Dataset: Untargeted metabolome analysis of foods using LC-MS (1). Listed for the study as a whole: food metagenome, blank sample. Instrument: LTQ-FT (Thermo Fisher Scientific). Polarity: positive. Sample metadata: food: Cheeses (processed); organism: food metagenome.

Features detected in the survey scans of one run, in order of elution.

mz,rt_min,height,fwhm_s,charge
1187.468,46.72,7.4e5,14,-
1307.246,46.72,6.9e5,10,-
1305.910,46.72,6.8e5,10,-
795.430,46.72,6.6e5,15,-
1306.018,46.72,6.0e5,12,-
1088.845,46.72,5.5e5,15,-
1005.164,46.72,5.5e5,22,-
1005.242,46.72,4.9e5,14,-
1046.290,46.72,4.3e5,10,-
1187.101,46.72,4.1e5,12,-
870.740,46.72,4.0e5,14,-
1165.642,46.72,3.9e5,14,1
1306.410,46.72,3.6e5,7,-
795.027,46.72,2.5e5,12,1
1144.631,46.75,1.3e6,12,-
1004.702,46.75,1.2e6,12,-
933.011,46.75,1.1e6,12,-
1144.918,46.75,1.1e6,12,-
1144.487,46.75,1.1e6,12,1
871.075,46.75,1.0e6,14,-
1088.260,46.75,1.0e6,10,3
1005.010,46.75,9.8e5,18,-
933.223,46.75,9.8e5,15,-
1004.780,46.75,9.2e5,12,-
870.873,46.75,8.1e5,14,-
1187.376,46.75,7.4e5,12,-
1145.061,46.75,6.2e5,15,-
1187.282,46.75,6.0e5,15,-
871.206,46.75,5.3e5,14,-
890.381,46.75,5.2e5,10,-
1335.074,46.75,5.1e5,8,3
1187.554,46.75,5.0e5,15,-
816.691,46.75,4.8e5,15,-
1121.746,46.75,4.8e5,15,1
933.504,46.75,4.5e5,10,-
1334.907,46.75,4.4e5,15,3
871.831,46.75,4.4e5,12,-
816.380,46.75,3.4e5,10,-
1144.201,46.75,3.3e5,9,-
871.274,46.75,2.6e5,12,-
583.307,46.75,2.4e5,7,-
871.998,46.78,1.3e6,10,3
1005.088,46.78,7.2e5,22,-
1187.193,46.78,7.1e5,15,-
1004.548,46.78,6.5e5,15,-
1046.942,46.78,6.0e5,10,-
933.438,46.78,4.9e5,18,-
1144.347,46.78,4.8e5,14,1
1001.806,46.78,4.6e5,12,-
1451.013,46.78,4.6e5,17,-
816.507,46.78,4.3e5,18,-
1001.681,46.78,4.1e5,12,-
1169.657,46.78,3.7e5,8,-
1088.087,46.78,3.7e5,10,3
1169.455,46.78,3.4e5,10,-
1169.057,46.78,3.3e5,10,-
890.492,46.78,3.2e5,15,-
1001.428,46.78,2.7e5,12,2
1169.258,46.81,5.3e5,12,-
1057.156,46.81,4.2e5,11,2
1001.556,46.81,4.1e5,9,2
1145.205,46.81,3.9e5,17,-
890.270,46.81,3.0e5,10,3
664.368,46.81,2.5e5,23,-
747.857,46.81,2.3e5,10,-
1002.182,46.81,2.3e5,15,-
976.299,46.84,1.0e6,11,-
976.377,46.84,9.3e5,11,-
846.259,46.84,7.6e5,13,-
522.335,46.84,5.8e5,11,2
976.682,46.84,5.5e5,8,-
866.465,46.84,4.9e5,16,-
846.124,46.84,4.4e5,16,3
1269.075,46.84,4.3e5,14,-
1066.610,46.84,3.6e5,16,-
906.706,46.86,9.7e5,9,-
1153.623,46.86,8.7e5,17,-
906.564,46.86,8.5e5,11,-
906.490,46.86,8.2e5,14,-
976.068,46.86,8.0e5,16,-
1057.322,46.86,7.6e5,11,-
992.123,46.86,7.5e5,12,-
1268.990,46.86,7.4e5,11,-
1153.445,46.86,7.2e5,11,-
846.193,46.86,6.9e5,17,-
1153.533,46.86,6.8e5,16,-
579.357,46.86,6.7e5,12,2
976.145,46.86,6.0e5,12,-
1153.709,46.86,5.8e5,17,-
1082.406,46.86,5.8e5,13,-
976.607,46.86,5.3e5,16,-
991.873,46.86,5.1e5,12,-
1268.689,46.86,4.5e5,14,-
906.421,46.86,4.4e5,6,-
790.416,46.86,4.4e5,13,-
1268.892,46.86,4.3e5,13,-
1057.824,46.86,3.8e5,17,-
1057.489,46.89,1.5e6,11,-
976.222,46.89,1.1e6,14,-
614.304,46.89,9.9e5,17,1
